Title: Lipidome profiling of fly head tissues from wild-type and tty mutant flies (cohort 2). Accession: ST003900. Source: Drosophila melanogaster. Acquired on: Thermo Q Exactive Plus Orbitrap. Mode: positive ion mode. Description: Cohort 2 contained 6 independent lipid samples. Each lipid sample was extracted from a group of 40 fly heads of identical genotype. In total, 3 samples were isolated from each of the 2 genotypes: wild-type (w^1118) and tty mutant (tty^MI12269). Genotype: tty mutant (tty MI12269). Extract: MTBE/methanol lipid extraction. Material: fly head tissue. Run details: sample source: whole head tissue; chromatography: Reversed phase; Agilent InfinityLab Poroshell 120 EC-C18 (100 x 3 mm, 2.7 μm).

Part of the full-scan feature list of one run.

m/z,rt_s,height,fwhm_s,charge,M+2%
740.652,794,5.4e5,11,1,-
785.488,794,3.3e5,9,1,-
836.537,794,2.9e5,10,-,-
599.487,794,2.7e5,4,-,-
552.461,794,2.6e5,12,1,-
691.536,794,2.2e5,6,-,-
686.472,794,2.0e5,10,-,-
487.377,794,1.6e5,8,-,-
779.310,794,1.1e5,10,-,-
794.561,794,1.0e5,6,-,-
532.469,795,4.3e5,10,-,-
511.491,795,2.2e5,12,-,-
769.052,795,2.2e5,8,-,-
309.226,795,2.0e5,11,-,-
771.019,795,1.4e5,10,-,-
758.519,795,2.6e5,4,1,-
755.036,795,1.7e5,12,-,-
552.534,795,1.5e5,11,-,-
703.537,796,3.1e5,12,1,-
779.481,796,2.7e5,10,1,-
770.540,796,2.1e5,11,-,-
557.417,796,1.9e5,10,-,-
784.484,796,6.3e5,11,-,-
682.560,796,3.4e5,9,-,-
712.571,796,1.2e5,10,-,-
532.997,796,1.1e5,18,-,-
308.279,796,1.0e5,7,-,-
780.043,797,3.2e5,8,-,-
759.019,797,1.8e5,6,2,-
784.027,797,1.7e5,7,-,-
744.045,797,1.5e5,8,-,-
1136.792,797,1.3e5,9,-,-
790.559,797,8.6e5,16,-,-
510.487,797,6.8e5,12,-,-
778.477,797,5.3e5,12,-,-
545.417,797,4.7e5,9,-,-
730.582,797,4.4e5,10,-,-
770.507,797,4.0e5,11,-,-
827.625,797,3.9e5,10,-,-
841.641,797,3.8e5,11,-,-
599.503,797,3.5e5,7,1,-
769.509,797,1.8e5,10,-,-
1183.713,797,1.2e5,15,-,-
837.542,797,1.2e5,17,-,-
544.456,797,1.2e5,10,-,-
646.257,798,7.5e5,10,-,-
703.509,798,6.2e5,12,-,-
674.530,798,3.3e5,13,-,-
778.307,798,2.5e5,21,-,-
728.462,798,2.0e5,8,-,-
791.625,798,2.0e5,13,-,-
724.527,798,2.0e5,8,-,-
752.563,798,2.0e5,11,-,-
699.543,798,1.6e5,11,-,-
550.490,798,1.3e5,4,-,-
566.912,798,1.1e5,9,-,-
549.391,798,3.4e5,9,-,-
734.469,799,2.7e5,9,-,-
748.291,799,2.6e5,12,-,-
828.629,799,2.3e5,10,-,-
842.645,799,1.8e5,9,-,-
669.333,799,1.5e5,4,-,-
813.543,799,1.3e5,18,-,-
685.526,799,6.8e5,9,-,-
769.270,799,5.7e5,9,-,-
665.549,799,4.4e5,10,-,-
534.487,799,2.7e5,10,-,-
647.261,799,2.2e5,9,-,-
1161.732,799,1.7e5,13,1,-
695.509,799,1.6e5,11,-,-
546.420,799,1.5e5,7,-,-
792.549,800,5.0e5,12,-,-
784.240,800,1.9e5,8,-,-
772.028,800,2.8e5,8,-,-
556.493,800,2.3e5,11,-,-
751.506,800,2.0e5,9,-,-
1179.761,800,1.2e5,9,-,-
1184.717,800,1.0e5,10,-,-
540.461,801,7.0e5,12,1,-
666.638,801,6.3e5,11,-,-
757.054,801,3.5e5,7,-,-
678.506,801,2.8e5,11,-,-
549.487,801,2.7e5,11,-,-
549.472,801,2.3e5,6,-,-
703.590,801,2.1e5,7,-,-
725.573,801,1.9e5,13,1,-
777.609,801,1.7e5,11,1,-
1187.747,801,1.5e5,4,-,-
757.510,801,1.3e5,5,-,-
550.394,801,1.3e5,13,-,-
700.487,801,1.2e5,2,-,-
686.504,801,1.1e5,56,-,-
642.305,801,8.3e5,9,-,-
797.527,801,4.7e5,12,1,-
686.528,801,3.9e5,8,-,-
747.021,801,2.2e5,8,2,-
1159.833,801,1.6e5,5,-,-
398.761,801,1.5e5,11,-,-
600.489,801,1.5e5,13,-,-
539.162,801,1.5e5,6,-,-
